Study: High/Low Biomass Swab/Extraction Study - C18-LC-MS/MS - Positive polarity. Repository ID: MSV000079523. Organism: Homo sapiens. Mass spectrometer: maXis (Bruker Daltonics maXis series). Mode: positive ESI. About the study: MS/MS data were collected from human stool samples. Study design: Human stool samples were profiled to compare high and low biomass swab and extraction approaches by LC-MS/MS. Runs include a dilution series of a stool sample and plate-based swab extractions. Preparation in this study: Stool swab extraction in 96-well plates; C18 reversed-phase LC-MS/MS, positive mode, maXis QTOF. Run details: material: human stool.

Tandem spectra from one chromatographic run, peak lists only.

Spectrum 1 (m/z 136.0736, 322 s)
# S [33-100%]
136.072
# M [8-33%]
105.921 / 114.041 / 124.050 / 126.983 / 133.061
# W [0-8%]
76.110

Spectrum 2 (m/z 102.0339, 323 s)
# S [33-100%]
79.017 / 88.023 / 97.025 / 100.036
# M [8-33%]
88.089

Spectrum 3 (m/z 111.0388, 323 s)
# S [33-100%]
78.000 / 79.018 / 87.004 / 88.022 / 88.038 / 91.026 / 97.009 / 97.026 / 109.025
# M [8-33%]
93.046 / 98.949 / 99.006

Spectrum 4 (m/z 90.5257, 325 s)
# S [33-100%]
79.019 / 88.022
# M [8-33%]
87.000 / 89.022

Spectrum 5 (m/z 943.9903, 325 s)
# S [33-100%]
107.082 / 111.044 / 166.076 / 215.144 / 268.070 / 399.172 / 409.140 / 499.060 / 516.799 / 521.260 / 535.202 / 625.633 / 631.515 / 730.291 / 748.020 / 761.061 / 771.640 / 943.999

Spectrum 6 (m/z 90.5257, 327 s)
# S [33-100%]
76.514 / 79.018 / 80.508 / 88.023 / 90.526
# M [8-33%]
85.521

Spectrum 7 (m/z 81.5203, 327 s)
# S [33-100%]
79.000 / 79.019

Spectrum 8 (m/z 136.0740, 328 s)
# S [33-100%]
136.073
# M [8-33%]
110.072 / 126.042

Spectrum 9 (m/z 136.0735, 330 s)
# S [33-100%]
94.065 / 133.061 / 136.072

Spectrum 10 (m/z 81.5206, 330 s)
# S [33-100%]
79.016
# M [8-33%]
79.034

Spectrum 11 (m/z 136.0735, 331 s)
# S [33-100%]
104.010 / 136.074
# M [8-33%]
117.955 / 124.030 / 124.052

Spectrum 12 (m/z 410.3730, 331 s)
# S [33-100%]
376.325 / 410.375
# M [8-33%]
100.078 / 103.053 / 183.175 / 184.175 / 188.919 / 209.014 / 212.198 / 220.960 / 311.135 / 341.279 / 348.328 / 350.346 / 375.336 / 377.320 / 394.361 / 408.228

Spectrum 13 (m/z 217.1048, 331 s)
# S [33-100%]
217.104
# M [8-33%]
81.069 / 111.115 / 111.965 / 112.079 / 121.028 / 134.967 / 149.055 / 156.170 / 158.089 / 165.964 / 170.988 / 172.093 / 176.122 / 177.942 / 186.036 / 198.041 / 215.056

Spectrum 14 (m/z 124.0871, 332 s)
# S [33-100%]
124.085
# M [8-33%]
82.020 / 91.022 / 96.052 / 100.028 / 102.967 / 115.045

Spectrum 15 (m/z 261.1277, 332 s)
# S [33-100%]
261.130
# M [8-33%]
101.946 / 130.998 / 133.088 / 136.921 / 160.989 / 186.147 / 190.930 / 219.043 / 219.096 / 219.131 / 220.015 / 221.034 / 245.170 / 247.082 / 259.110
# W [0-8%]
203.986

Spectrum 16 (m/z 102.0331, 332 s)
# S [33-100%]
79.017 / 88.022
# M [8-33%]
80.020 / 84.958 / 97.028 / 97.044 / 100.030
# W [0-8%]
87.028 / 91.028 / 91.123

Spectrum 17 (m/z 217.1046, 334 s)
# S [33-100%]
217.107
# M [8-33%]
137.123 / 139.112 / 158.079 / 168.050 / 183.014 / 194.088 / 195.990 / 197.010 / 198.100
# W [0-8%]
138.131 / 150.047 / 174.989

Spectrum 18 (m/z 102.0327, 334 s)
# S [33-100%]
79.018 / 88.023 / 97.027 / 100.032
# M [8-33%]
84.957 / 91.030 / 95.030 / 98.028
# W [0-8%]
78.940

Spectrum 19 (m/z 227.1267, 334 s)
# S [33-100%]
105.031 / 105.069 / 109.990 / 114.090 / 123.075 / 141.961 / 142.960 / 149.058 / 149.096 / 151.086 / 157.128 / 171.105 / 171.142 / 181.082 / 189.102 / 204.017 / 206.002 / 216.061

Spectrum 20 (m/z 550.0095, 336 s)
# S [33-100%]
82.941 / 238.952 / 270.063 / 321.181 / 323.230 / 333.026 / 337.104 / 341.000 / 358.896 / 373.086 / 454.929 / 480.188 / 494.651 / 519.007 / 519.492 / 526.981 / 527.503 / 547.358

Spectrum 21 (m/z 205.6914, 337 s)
# S [33-100%]
105.033 / 125.097 / 148.090 / 166.005 / 166.092 / 181.023 / 181.948 / 184.188 / 185.069 / 188.062 / 198.980
# M [8-33%]
148.139 / 173.064 / 187.114

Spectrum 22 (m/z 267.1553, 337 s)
# S [33-100%]
85.099 / 101.055 / 106.951 / 114.924 / 125.131 / 137.065 / 155.054 / 172.098 / 185.037 / 186.025 / 186.115 / 201.038 / 209.127 / 216.271 / 231.095 / 235.971 / 249.149 / 267.156

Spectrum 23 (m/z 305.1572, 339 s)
# S [33-100%]
123.117 / 135.989 / 175.036 / 211.072 / 229.080 / 244.908 / 259.154 / 270.978 / 287.188 / 293.105 / 303.138 / 305.161
# M [8-33%]
111.982 / 139.069 / 171.957 / 220.983 / 230.014 / 289.092

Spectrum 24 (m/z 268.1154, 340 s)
# S [33-100%]
186.111 / 201.049 / 227.209 / 229.071 / 265.096 / 268.112
# M [8-33%]
101.059 / 102.968 / 165.022 / 172.095 / 180.003 / 227.110 / 228.094 / 245.011 / 247.013 / 247.060 / 249.180 / 266.104

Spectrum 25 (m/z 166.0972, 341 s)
# S [33-100%]
84.959 / 97.991 / 115.953 / 120.013 / 123.963 / 124.087 / 125.078 / 125.986 / 143.997 / 147.083 / 162.007 / 166.097
# M [8-33%]
117.976 / 123.099 / 147.935

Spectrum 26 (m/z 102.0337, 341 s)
# S [33-100%]
79.017 / 88.024 / 90.023 / 97.031
# M [8-33%]
83.052 / 89.908 / 100.031 / 100.120
# W [0-8%]
79.959 / 89.002 / 91.067

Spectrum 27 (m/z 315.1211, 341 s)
# S [33-100%]
149.063 / 167.177 / 236.093
# M [8-33%]
100.993 / 164.074 / 186.038 / 204.040 / 228.124 / 255.070 / 259.052 / 277.212 / 280.962 / 281.241 / 281.933 / 283.149 / 292.080 / 297.083 / 313.170

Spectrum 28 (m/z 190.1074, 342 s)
# S [33-100%]
87.047 / 93.032 / 125.097 / 130.085 / 131.084 / 132.925 / 136.087 / 148.088 / 149.937 / 153.025 / 162.108 / 166.005 / 167.955 / 172.063 / 172.089 / 172.983 / 173.111 / 190.111

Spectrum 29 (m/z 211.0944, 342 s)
# S [33-100%]
105.036 / 118.000 / 130.087 / 144.000 / 149.059 / 150.059 / 150.076 / 157.030 / 160.002 / 162.010 / 180.051 / 181.037 / 206.050
# M [8-33%]
145.942 / 168.073 / 181.950 / 187.947 / 190.076

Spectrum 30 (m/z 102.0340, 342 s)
# S [33-100%]
79.018 / 88.024 / 97.029
# M [8-33%]
82.022

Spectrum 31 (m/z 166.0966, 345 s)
# S [33-100%]
124.084 / 125.987 / 141.025 / 166.096
# M [8-33%]
80.958 / 84.958 / 105.035 / 123.906 / 125.077 / 126.082 / 143.996 / 144.029 / 145.019 / 150.078 / 152.036 / 162.011 / 162.993 / 163.082

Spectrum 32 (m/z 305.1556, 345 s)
# S [33-100%]
82.987 / 172.100 / 183.027 / 247.091 / 258.150 / 263.019 / 273.031 / 305.160
# M [8-33%]
162.010 / 179.172 / 183.006 / 217.020 / 220.065 / 222.898 / 283.025 / 285.197 / 285.281 / 303.142

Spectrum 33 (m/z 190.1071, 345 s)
# S [33-100%]
87.041 / 97.990 / 105.964 / 113.966 / 128.018 / 130.086 / 131.084 / 149.952 / 151.035 / 153.151 / 154.052 / 165.951 / 167.947 / 167.978 / 169.070 / 184.137 / 187.873
# M [8-33%]
150.942

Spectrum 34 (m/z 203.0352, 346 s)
# S [33-100%]
84.960 / 87.047 / 90.974 / 101.059 / 125.988 / 130.087 / 143.994 / 145.014 / 160.034 / 162.008 / 179.004 / 179.023 / 180.018 / 184.126 / 186.003 / 192.096 / 197.002
# M [8-33%]
185.074

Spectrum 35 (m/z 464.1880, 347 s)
# S [33-100%]
150.086 / 163.110 / 167.049 / 192.027 / 197.016 / 215.088 / 249.108 / 250.937 / 254.098 / 282.029 / 302.159 / 329.807 / 338.219 / 341.241 / 349.177 / 355.113 / 422.224 / 427.272

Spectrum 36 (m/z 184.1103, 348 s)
# S [33-100%]
84.959 / 97.967 / 101.949 / 125.064 / 125.984 / 126.095 / 134.010 / 141.959 / 143.996 / 155.115 / 159.967 / 162.005 / 177.957 / 178.999 / 184.114
# M [8-33%]
95.016 / 141.098 / 160.991

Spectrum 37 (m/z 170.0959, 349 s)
# S [33-100%]
170.097
# M [8-33%]
86.074 / 87.049 / 92.053 / 92.948 / 97.105 / 111.008 / 142.856 / 144.092 / 147.993 / 152.946 / 161.062 / 168.078
# W [0-8%]
80.096 / 82.987

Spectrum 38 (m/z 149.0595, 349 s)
# S [33-100%]
90.902 / 124.966 / 130.046 / 131.933 / 149.061
# M [8-33%]
93.080

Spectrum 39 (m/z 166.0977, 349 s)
# S [33-100%]
124.087 / 144.001 / 166.095
# M [8-33%]
84.960 / 85.961 / 98.973 / 100.991 / 105.962 / 106.029 / 108.043 / 114.973 / 124.993 / 125.989 / 131.000 / 143.034 / 150.068 / 150.098 / 163.072

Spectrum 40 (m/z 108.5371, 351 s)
# S [33-100%]
78.000 / 97.026 / 98.010

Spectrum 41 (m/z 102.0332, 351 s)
# S [33-100%]
79.017 / 88.023
# M [8-33%]
75.012 / 84.957 / 91.028 / 97.028

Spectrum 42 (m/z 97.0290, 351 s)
# S [33-100%]
86.976

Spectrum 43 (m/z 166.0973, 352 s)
# S [33-100%]
84.959 / 97.990 / 120.080 / 120.986 / 124.088 / 125.082 / 125.961 / 125.985 / 133.015 / 142.979 / 143.998 / 145.997 / 163.034 / 166.096
# M [8-33%]
84.978 / 162.005

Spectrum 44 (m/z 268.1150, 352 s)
# S [33-100%]
98.918 / 98.985 / 101.059 / 113.977 / 133.968 / 154.999 / 167.103 / 172.097 / 186.115 / 188.010 / 197.097 / 203.163 / 204.032 / 211.089 / 250.147 / 251.168 / 251.205 / 265.145

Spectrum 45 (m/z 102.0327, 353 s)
# S [33-100%]
79.017 / 88.023
# M [8-33%]
80.879 / 84.961 / 86.026 / 97.024 / 100.032

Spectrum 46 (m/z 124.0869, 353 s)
# S [33-100%]
124.038 / 124.088
# M [8-33%]
123.089 / 124.056 / 124.116

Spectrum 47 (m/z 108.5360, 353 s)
# S [33-100%]
98.514
# M [8-33%]
96.009 / 98.756 / 99.349 / 99.526

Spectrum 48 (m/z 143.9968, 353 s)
# S [33-100%]
84.962 / 97.032 / 98.099 / 100.034 / 111.039 / 112.020 / 121.968 / 122.021 / 125.990 / 126.981 / 143.997
# M [8-33%]
123.044

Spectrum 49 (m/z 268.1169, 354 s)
# S [33-100%]
87.041 / 95.867 / 136.057 / 159.095 / 172.092 / 188.113 / 203.135 / 211.069 / 212.139 / 216.970 / 221.980 / 229.074 / 237.164 / 239.054 / 247.106 / 253.178 / 260.109 / 268.114

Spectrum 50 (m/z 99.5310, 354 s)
# S [33-100%]
88.023 / 90.012 / 95.024 / 97.029
# M [8-33%]
79.014 / 90.946 / 96.007 / 98.004

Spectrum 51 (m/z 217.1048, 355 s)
# S [33-100%]
217.105
# M [8-33%]
95.084 / 127.005 / 133.931 / 133.973 / 145.064 / 150.047 / 173.053 / 175.149 / 176.085 / 186.125 / 193.018 / 194.116 / 198.226 / 204.054 / 204.134 / 214.118
# W [0-8%]
201.825

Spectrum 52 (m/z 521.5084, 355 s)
# S [33-100%]
313.073 / 336.054 / 433.488 / 455.030 / 498.500 / 507.494
# M [8-33%]
185.775 / 237.108 / 243.085 / 324.231 / 352.010 / 393.429 / 395.482 / 422.919 / 454.115 / 459.243 / 483.203 / 498.988

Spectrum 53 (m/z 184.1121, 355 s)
# S [33-100%]
143.996 / 184.112
# M [8-33%]
84.958 / 92.049 / 97.967 / 97.994 / 101.949 / 105.031 / 141.957 / 142.962 / 143.958 / 151.967 / 159.968 / 160.072 / 160.092 / 160.996 / 162.003 / 163.016

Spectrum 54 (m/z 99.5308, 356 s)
# S [33-100%]
87.005 / 88.022 / 97.030
# M [8-33%]
96.005 / 96.887

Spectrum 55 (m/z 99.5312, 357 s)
# S [33-100%]
82.015 / 87.005 / 88.005 / 88.036 / 97.029 / 98.018
# M [8-33%]
96.026 / 97.992

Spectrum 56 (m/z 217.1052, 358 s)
# S [33-100%]
193.009 / 217.103
# M [8-33%]
96.046 / 97.992 / 105.035 / 113.966 / 114.090 / 135.964 / 151.979 / 152.991 / 158.084 / 161.072 / 176.116 / 176.938 / 191.113 / 197.094 / 199.033 / 207.062

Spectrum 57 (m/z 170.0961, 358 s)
# S [33-100%]
170.097
# M [8-33%]
86.954 / 93.058 / 94.044 / 129.976 / 146.060 / 149.060 / 152.112 / 166.058

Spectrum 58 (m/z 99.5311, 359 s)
# S [33-100%]
87.000 / 88.020 / 90.008 / 96.010 / 97.026

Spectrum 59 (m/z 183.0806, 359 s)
# S [33-100%]
97.969 / 101.950 / 117.981 / 124.087 / 140.963 / 141.959 / 143.995 / 153.964 / 159.070 / 160.052 / 160.992 / 161.105 / 167.054 / 169.088 / 177.981
# M [8-33%]
98.971 / 115.977 / 144.077

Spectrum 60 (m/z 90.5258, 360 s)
# S [33-100%]
79.017 / 88.024
# M [8-33%]
77.998
# W [0-8%]
87.003

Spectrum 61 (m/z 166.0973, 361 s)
# S [33-100%]
84.960 / 97.064 / 123.035 / 124.086 / 125.985 / 143.995
# M [8-33%]
92.043 / 107.059 / 125.084 / 126.048 / 139.093 / 162.004 / 163.031 / 166.096

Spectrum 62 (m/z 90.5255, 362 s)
# S [33-100%]
79.017 / 79.519 / 80.987 / 85.521 / 88.024 / 90.529

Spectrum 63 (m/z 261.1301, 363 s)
# S [33-100%]
261.127
# M [8-33%]
130.085 / 133.068 / 159.022 / 160.987 / 169.085 / 184.099 / 203.035 / 203.084 / 203.995 / 205.075 / 221.048 / 227.164 / 237.964 / 244.112 / 246.142 / 247.986 / 251.076

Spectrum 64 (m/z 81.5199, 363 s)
# S [33-100%]
79.018

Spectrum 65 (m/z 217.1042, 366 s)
# S [33-100%]
105.037 / 137.132 / 193.941 / 217.106
# M [8-33%]
84.864 / 90.974 / 114.964 / 125.993 / 134.030 / 151.977 / 158.084 / 164.992 / 173.095 / 176.930 / 186.047 / 194.984 / 195.137 / 199.044

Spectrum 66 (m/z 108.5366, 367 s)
# S [33-100%]
77.998 / 87.005 / 95.033 / 96.011 / 97.026 / 98.018 / 99.961
# M [8-33%]
98.071

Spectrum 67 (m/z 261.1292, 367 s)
# S [33-100%]
185.107 / 217.093 / 261.132
# M [8-33%]
143.996 / 174.098 / 179.113 / 183.089 / 184.099 / 186.120 / 203.124 / 216.128 / 221.045 / 221.181 / 222.001 / 222.060 / 237.035 / 243.203 / 250.941

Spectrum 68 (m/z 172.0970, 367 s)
# S [33-100%]
84.960 / 87.045 / 92.057 / 97.990 / 101.946 / 114.091 / 123.040 / 125.984 / 130.069 / 132.067 / 136.031 / 149.937 / 150.020 / 155.976 / 161.075 / 172.093
# M [8-33%]
161.959

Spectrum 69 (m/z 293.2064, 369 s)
# S [33-100%]
171.100 / 235.053 / 293.206
# M [8-33%]
166.007 / 181.085 / 202.108 / 217.164 / 229.997 / 233.073 / 240.118 / 247.082 / 247.998 / 251.202 / 255.080 / 259.097 / 268.976 / 270.092 / 279.152

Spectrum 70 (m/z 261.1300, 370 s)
# S [33-100%]
184.096 / 261.134
# M [8-33%]
90.925 / 101.033 / 125.059 / 160.986 / 162.020 / 169.090 / 177.030 / 177.949 / 181.055 / 186.109 / 190.098 / 198.050 / 202.119 / 203.036 / 236.081 / 245.182

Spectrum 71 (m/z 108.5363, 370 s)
# S [33-100%]
87.006 / 88.025 / 90.950 / 91.054 / 97.024

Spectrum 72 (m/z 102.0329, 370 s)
# S [33-100%]
79.018 / 88.023
# M [8-33%]
88.001 / 96.993 / 97.028 / 100.033

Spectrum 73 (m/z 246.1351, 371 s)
# S [33-100%]
97.990 / 118.087 / 124.089 / 141.001 / 186.003 / 186.110 / 194.138 / 203.135 / 204.017 / 206.933 / 218.158 / 228.109 / 246.135
# M [8-33%]
101.059 / 123.115 / 160.085 / 188.053 / 207.124

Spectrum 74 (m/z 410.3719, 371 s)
# S [33-100%]
109.062 / 119.958 / 135.128 / 160.989 / 221.010 / 229.077 / 268.118 / 283.075 / 300.006 / 304.892 / 313.214 / 324.231 / 342.187 / 348.324 / 376.312 / 397.192 / 408.071 / 410.375
